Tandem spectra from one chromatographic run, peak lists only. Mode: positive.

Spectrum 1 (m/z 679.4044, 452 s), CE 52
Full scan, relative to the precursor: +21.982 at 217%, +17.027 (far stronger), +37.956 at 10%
133.085 100
492.318 57
113.066 45
117.090 43
278.189 42
167.102 42
244.777 13
138.922 13
353.207 12
278.224 5

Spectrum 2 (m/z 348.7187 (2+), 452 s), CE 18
133.083 100
102.066 80
177.109 26
124.078 24
146.090 23
177.084 18
124.582 17
133.056 16
347.166 15
102.087 15
347.187 14
222.194 10
107.065 9
155.093 9
134.086 9
202.102 9
315.227 8
306.160 7
331.190 7
117.087 7
303.151 6
221.136 6
609.293 4
327.185 4

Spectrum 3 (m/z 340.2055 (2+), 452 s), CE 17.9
133.084 100
105.068 21
177.107 18
526.277 14
102.060 14
321.253 12
124.078 11
109.099 10
111.040 10
338.232 10
146.092 10
227.047 9
349.179 9
171.899 9
658.368 8
155.608 8
188.080 8
306.172 8
182.153 8
166.587 7
283.100 7
338.142 6
185.059 6
195.123 6
320.197 6
295.242 6
498.184 5
102.905 5

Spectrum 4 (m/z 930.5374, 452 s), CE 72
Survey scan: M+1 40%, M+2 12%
187.140 100
232.111 82
371.154 62
518.230 56

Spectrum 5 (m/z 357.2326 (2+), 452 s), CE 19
133.084 100
315.229 59
355.255 33
177.108 24
102.065 23
109.061 13
119.082 12
316.226 10
127.071 7
107.084 7
155.102 7
134.086 7
161.128 7
147.112 7
255.206 7
459.277 6
131.064 5
109.099 5
199.127 5
210.852 5
315.194 5
279.224 5
124.075 5
175.103 4
243.209 4
242.159 4
119.051 4
113.093 4

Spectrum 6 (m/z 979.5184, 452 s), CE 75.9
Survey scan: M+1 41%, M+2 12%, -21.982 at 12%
133.083 100
111.040 65
155.067 28
137.071 27
248.026 24
103.067 24
202.102 23
134.087 22
286.151 21
104.027 20
123.063 18
187.093 17
288.146 15
109.023 14
979.505 14
827.174 14
377.070 13
397.206 12
195.060 11
126.060 10
124.082 10
785.398 9
112.044 7
114.055 6
448.338 4

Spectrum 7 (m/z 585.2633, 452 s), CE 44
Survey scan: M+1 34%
299.134 100
285.121 24
282.107 17
267.109 17
297.118 16
213.096 14
286.127 13
241.134 12
495.206 11
174.088 11
227.113 11
225.096 9
253.124 9
300.139 9
167.077 8
321.119 7
240.117 7
212.125 7
269.127 7
257.123 7
237.080 7
226.086 7
287.134 6
270.104 6
159.102 6
271.105 6
212.091 6
280.139 6

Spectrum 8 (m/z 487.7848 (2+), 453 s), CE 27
133.083 100
111.041 31
195.122 16
199.094 13
137.057 13
155.069 13
151.094 11
243.119 11
627.708 8
102.088 7
117.088 7
175.093 7
113.060 7
177.116 6
125.057 6
129.056 6
167.132 6
109.065 5
119.047 5
239.148 5
119.084 5
108.066 5
148.000 4
287.145 4
104.103 4
198.146 4
485.351 4

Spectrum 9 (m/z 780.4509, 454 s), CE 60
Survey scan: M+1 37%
133.083 100
611.918 25
111.043 24
155.069 17
534.145 14
109.055 14
287.145 13
131.075 12
265.126 7
109.071 6
125.060 6

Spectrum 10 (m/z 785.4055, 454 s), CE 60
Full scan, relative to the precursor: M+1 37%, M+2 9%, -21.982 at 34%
785.406 100
131.067 5
133.088 5
111.044 4
155.064 3
494.271 2
160.087 2
112.044 1

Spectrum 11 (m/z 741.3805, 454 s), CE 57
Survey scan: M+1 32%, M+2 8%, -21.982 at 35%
741.376 100
115.054 34
114.059 10
133.096 7
113.057 6
159.079 3
158.081 3
328.201 2
294.913 2
116.046 1

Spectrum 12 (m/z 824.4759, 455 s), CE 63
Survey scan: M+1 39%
111.041 100
133.083 99
115.053 59
103.051 54
137.056 50
114.066 45
435.260 36
125.055 35
777.832 34
113.056 32
821.494 21
822.448 20
152.975 19
233.078 17
283.102 16
476.230 16
381.220 15
101.058 14
146.976 11
306.980 7
133.116 4

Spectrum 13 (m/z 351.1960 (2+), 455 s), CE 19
133.084 100
177.108 82
124.078 51
525.278 44
569.305 43
481.255 42
134.086 34
613.336 29
349.226 26
349.174 24
131.067 19
133.060 18
241.000 18
109.043 16
241.120 15
349.140 14
232.492 14
526.281 14
570.307 14
205.119 13
347.158 13
103.064 13
102.050 12
614.335 12
552.294 12
438.230 12
133.584 11
117.091 11

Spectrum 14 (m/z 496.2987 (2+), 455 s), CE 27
133.083 100
111.043 26
184.068 23
134.086 14
155.069 14
195.121 14
151.092 12
104.106 11
243.119 10
199.093 10
177.108 10
131.066 9
221.136 9
137.064 9
119.048 9
494.277 7
108.049 6
153.050 6
144.075 6
245.131 6
107.072 6
331.166 5
113.058 5
119.218 5
239.155 4
200.092 4
460.941 4
177.126 4

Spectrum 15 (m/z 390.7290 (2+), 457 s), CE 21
133.083 100
111.041 56
129.052 31
100.048 23
100.550 21
177.107 19
129.065 19
134.088 19
121.968 17
151.095 16
117.088 14
217.120 13
188.101 13
125.038 13
197.099 12
155.079 12
239.144 11
122.063 11
113.056 10
309.184 10
175.092 10
171.102 9
144.575 8
199.120 8
301.129 7
746.404 7
107.079 6
107.051 6

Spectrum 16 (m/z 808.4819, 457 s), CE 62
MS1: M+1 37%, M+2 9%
111.040 100
115.066 90
101.055 45
273.119 44
139.072 41
431.237 25
663.336 22
311.140 16
115.091 9

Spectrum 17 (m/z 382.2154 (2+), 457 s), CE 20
133.084 100
100.051 52
111.042 43
122.062 42
113.057 31
253.190 30
155.072 28
102.566 24
173.077 23
231.135 23
263.133 20
654.316 20
686.900 19
151.087 17
741.372 17
101.055 17
132.098 16
610.307 16
613.327 16
219.121 15
122.565 13
131.067 13
379.909 13
218.096 12
125.069 12
614.324 11
177.112 11
243.118 11

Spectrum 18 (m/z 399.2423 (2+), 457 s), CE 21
133.085 100
111.042 76
122.066 24
177.109 23
305.151 22
101.049 20
218.104 17
101.020 16
153.097 16
287.143 15
287.064 15
129.073 14
134.086 13
112.044 13
155.064 13
174.090 13
144.073 12
195.100 12
131.061 11
147.111 11
166.093 11
151.092 10
173.082 10
199.093 10
618.170 10
291.157 10
185.103 10
113.059 10

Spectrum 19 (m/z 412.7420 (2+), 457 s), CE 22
133.084 100
111.042 38
177.109 30
155.066 29
100.051 25
122.062 12
131.067 10
144.074 10
121.097 10
103.068 9
113.055 8
139.064 8
166.084 8
137.059 7
199.105 7
163.145 7
175.096 7
109.026 7
129.057 7
187.145 6
158.076 6
270.575 5
157.091 5
126.063 5
151.094 5
229.152 5
100.266 5
102.066 5

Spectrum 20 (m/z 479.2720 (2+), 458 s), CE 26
133.083 100
111.044 42
305.105 39
155.068 36
151.093 27
159.087 24
477.266 22
335.650 21
102.062 20
803.409 16
136.922 16
134.092 13
157.083 13
112.044 12
131.067 12
199.108 11
698.340 10
476.733 10
115.072 10
109.072 9
935.486 9
163.080 9
236.035 8
179.082 8
333.163 8
195.118 8
287.145 8
178.126 7

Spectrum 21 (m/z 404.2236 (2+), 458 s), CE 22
133.084 100
111.043 66
610.302 58
786.403 52
785.401 43
654.328 40
144.090 34
116.068 32
402.187 31
435.212 24
402.690 23
134.085 23
155.064 20
261.126 19
125.058 18
105.069 16
131.071 15
653.325 15
566.276 15
375.192 14
217.115 14
419.213 12
698.350 11
392.192 11
178.124 11
786.471 11
371.096 11
101.069 11

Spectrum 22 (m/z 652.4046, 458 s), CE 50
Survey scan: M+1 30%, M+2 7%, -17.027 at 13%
133.083 100
112.044 45
113.057 37
124.987 33
102.091 27
153.052 26
217.176 16
103.074 15
435.173 13
297.130 12
596.931 11
395.245 11
271.199 11
361.102 6
274.161 6
156.072 6
401.083 5
217.106 4

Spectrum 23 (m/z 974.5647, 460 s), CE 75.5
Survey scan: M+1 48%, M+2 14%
330.577 100
470.645 83

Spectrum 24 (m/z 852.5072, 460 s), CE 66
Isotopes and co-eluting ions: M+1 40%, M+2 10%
115.052 100
133.092 97
137.056 47
114.058 44
849.455 43
567.119 31

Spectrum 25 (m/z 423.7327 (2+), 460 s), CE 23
133.084 100
111.041 61
177.109 37
609.302 35
697.354 28
653.329 21
129.053 18
565.272 16
122.062 14
134.092 14
131.067 13
391.187 12
698.356 12
393.205 11
115.073 11
155.069 11
124.581 11
654.333 10
125.057 10
742.379 10
566.279 9
100.052 9
303.138 9
305.165 9
611.299 8
233.065 8
122.563 8
435.210 8

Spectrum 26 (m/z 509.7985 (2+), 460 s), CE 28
133.084 100
111.042 20
155.069 14
177.109 13
137.057 10
243.113 9
195.114 7
239.143 6
199.093 6
287.147 5
451.273 4
375.195 4

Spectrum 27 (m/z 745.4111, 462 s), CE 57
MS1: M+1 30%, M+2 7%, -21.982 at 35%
745.409 100
133.097 6
133.085 4
742.376 3
743.373 2
569.294 2
159.105 2
111.040 1
135.085 1
404.024 1
280.986 1
726.163 1
128.082 1

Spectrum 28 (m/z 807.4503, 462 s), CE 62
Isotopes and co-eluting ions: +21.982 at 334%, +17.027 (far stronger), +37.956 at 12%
520.256 100
155.068 79
497.306 75
588.262 74
225.141 70
100.988 62
588.211 60
772.867 60
521.283 42
133.084 17
111.038 17
125.057 16
789.963 14

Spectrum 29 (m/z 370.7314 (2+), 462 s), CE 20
133.084 100
102.066 41
124.079 16
177.107 11
111.041 10
144.098 8
115.076 7
311.217 7
131.067 6
175.090 6
155.065 5
178.111 5
121.098 5
135.119 5
268.277 5
315.131 4
116.076 4

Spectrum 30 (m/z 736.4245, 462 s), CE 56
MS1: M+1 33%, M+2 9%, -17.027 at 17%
133.083 100
111.042 94
155.066 77
107.068 72
131.067 43
129.055 39
115.061 26
452.139 26
111.113 25
116.017 18
619.332 12
370.120 7
387.159 5

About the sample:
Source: Homo sapiens
MS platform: Agilent 6550 QTOF
Material: follicular fluid
Method: RPLC positive mode
Sample: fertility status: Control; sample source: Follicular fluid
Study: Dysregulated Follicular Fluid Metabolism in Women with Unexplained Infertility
